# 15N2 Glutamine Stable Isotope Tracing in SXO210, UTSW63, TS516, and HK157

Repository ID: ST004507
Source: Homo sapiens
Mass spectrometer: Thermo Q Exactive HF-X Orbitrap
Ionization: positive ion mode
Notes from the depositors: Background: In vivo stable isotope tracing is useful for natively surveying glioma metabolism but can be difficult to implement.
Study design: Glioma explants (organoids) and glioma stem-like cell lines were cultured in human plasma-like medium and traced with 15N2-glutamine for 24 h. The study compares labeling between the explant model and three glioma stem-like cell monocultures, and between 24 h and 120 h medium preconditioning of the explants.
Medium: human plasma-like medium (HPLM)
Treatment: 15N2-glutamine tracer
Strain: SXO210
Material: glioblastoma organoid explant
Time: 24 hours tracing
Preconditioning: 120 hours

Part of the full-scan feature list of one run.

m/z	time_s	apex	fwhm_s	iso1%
603.534	111	1.2e6	22	51
225.192	111	1.2e6	9	-
354.409	111	1.0e6	27	-
442.388	111	9.0e5	28	-
702.562	111	7.4e5	27	-
106.589	111	7.0e5	23	-
725.556	111	5.3e5	33	-
662.587	111	4.0e5	10	-
599.502	111	3.8e5	23	-
427.196	111	3.5e5	14	-
785.992	111	3.3e5	8	-
272.258	112	1.2e6	22	-
446.326	112	1.2e6	24	38
655.565	112	6.0e5	20	67
753.587	112	3.7e5	16	-
77.798	112	3.1e5	55	-
89.060	112	2.8e5	24	-
77.843	112	2.4e5	35	-
143.081	114	4.0e5	10	-
426.193	115	1.1e6	14	-
816.572	115	1.0e6	10	44
367.284	115	7.3e5	26	-
106.588	115	7.1e5	26	-
441.376	115	6.2e5	24	-
570.354	115	5.0e5	22	-
587.558	115	4.9e5	17	-
482.235	115	4.0e5	31	-
111.055	115	3.0e5	15	-
504.264	115	2.9e5	11	-
396.331	115	2.8e5	27	-
234.077	115	2.5e5	14	-
412.341	116	1.4e6	26	39
529.001	116	4.6e5	12	-
151.032	116	3.7e5	11	-
332.169	116	3.6e5	6	-
785.489	116	3.5e5	17	-
426.286	116	3.4e5	25	-
192.159	116	3.4e5	11	-
426.311	116	3.2e5	16	-
186.123	116	2.4e5	16	-
